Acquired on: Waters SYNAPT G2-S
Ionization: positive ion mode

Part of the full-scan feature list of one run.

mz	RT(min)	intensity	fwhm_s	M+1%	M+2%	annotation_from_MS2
158.964	0.71	6.3e4	17	-	-
144.102	0.77	3.1e4	20	9	-
118.086	0.77	2.7e4	20	-	-
162.112	0.77	8.4e3	12	-	-
164.929	0.77	4.4e3	25	-	-
158.117	0.85	1.6e4	13	-	-
307.082	1.04	1.7e4	20	31	-
201.955	1.04	1.6e4	25	8	-
215.016	1.04	1.0e4	20	-	-
130.050	1.04	8.8e3	20	-	-
484.113	1.04	6.6e3	20	15	8
298.569	1.04	4.1e3	20	25	-
355.072	1.10	7.1e3	20	14	-
330.072	1.10	5.4e3	20	-	-
308.088	1.10	4.8e3	20	-	-
333.085	1.18	5.2e3	25	-	-
160.076	1.65	8.6e3	16	-	-
188.070	1.79	7.3e4	21	12	-
146.060	1.79	3.6e4	21	9	-
152.071	1.79	1.5e4	13	-	-
144.081	1.79	1.2e4	21	9	-
170.060	1.79	4.8e3	16	12	-
118.065	1.84	1.0e4	20	12	-
120.081	1.92	2.3e5	15	-	-
261.130	1.92	4.7e4	12	10	-
103.054	1.92	2.7e4	20	-	-
166.086	1.92	1.7e4	20	-	-	C9H11NO2 [M+H]+
217.104	1.98	3.2e4	12	-	-
189.043	1.98	8.4e3	12	13	-
132.102	2.04	6.7e3	15	-	-
305.156	2.18	2.5e5	13	-	-
283.174	2.18	6.1e3	17	-	-
395.213	2.26	1.2e4	29	-	-
133.086	2.26	1.1e4	22	-	-
820.863	2.40	3.2e5	12	83	-
560.226	2.40	2.6e4	12	86	-
770.339	2.46	5.9e4	17	78	-
215.125	2.46	7.9e3	17	-	-
526.544	2.46	7.6e3	25	-	-
525.285	2.74	2.1e5	13	-	-
209.078	2.79	4.3e4	17	-	-
231.060	2.79	4.9e3	23	-	-
318.164	3.13	2.4e4	12	-	-
241.104	3.46	7.3e4	16	-	-
239.089	3.46	4.9e3	15	-	-
273.166	3.54	4.8e3	16	18	-
185.115	4.20	4.7e3	16	-	-
179.064	4.34	1.3e4	16	-	-
215.127	4.34	7.9e3	12	-	-
255.120	4.39	4.9e4	23	10	-
211.094	4.39	3.8e4	12	-	-
139.006	4.39	8.6e3	12	-	-
313.161	4.80	9.3e3	25	-	-
113.964	4.86	8.1e3	314	-	-
268.910	5.27	5.8e3	101	-	-
755.366	5.33	7.2e3	15	77	-
755.116	5.33	4.9e3	15	127	-
195.912	5.46	7.3e3	106	-	-
190.933	5.46	6.9e3	307	-	-
137.988	5.54	7.3e3	279	-	-
233.078	5.60	4.6e3	12	-	-
715.364	5.94	1.1e4	26	-	-
765.243	6.28	5.8e4	13	-	-
841.432	6.28	4.2e4	16	-	-
841.651	6.28	4.0e4	16	-	-
841.266	6.28	1.9e4	21	-	-
795.777	6.28	1.4e4	21	-	-
849.052	6.28	8.3e3	42	-	-
798.829	6.28	8.1e3	26	-	-
849.646	6.28	7.7e3	30	-	-
846.819	6.28	6.8e3	16	-	-
759.195	6.37	2.2e4	14	-	-
797.059	6.43	2.7e4	25	-	-
839.066	6.43	2.5e4	21	-	-
797.163	6.43	2.0e4	13	-	-
623.845	6.43	1.9e4	21	-	-
829.056	6.43	1.1e4	21	-	-
748.621	6.43	8.2e3	30	-	-
798.411	6.43	8.0e3	30	-	-
824.470	6.43	6.6e3	30	-	-
829.789	6.43	6.1e3	30	-	-
823.008	6.66	2.9e4	18	-	-
848.100	6.66	1.9e4	25	77	-
848.613	6.66	1.8e4	21	-	-
823.042	6.66	1.8e4	21	-	-
799.465	6.66	1.8e4	34	-	-
799.610	6.66	1.7e4	16	-	-
823.095	6.66	1.7e4	30	-	-
848.554	6.66	1.6e4	26	-	-
823.116	6.66	1.4e4	16	-	-
848.249	6.66	1.3e4	34	155	-
823.193	6.66	1.3e4	39	-	-
848.185	6.66	1.3e4	30	85	-
823.269	6.66	1.3e4	26	-	-
799.749	6.66	1.1e4	26	-	-
849.157	6.66	1.1e4	39	-	-
824.426	6.66	1.1e4	30	-	-
822.793	6.66	1.1e4	21	-	-
801.520	6.66	1.0e4	21	-	-
849.575	6.66	9.6e3	21	-	-
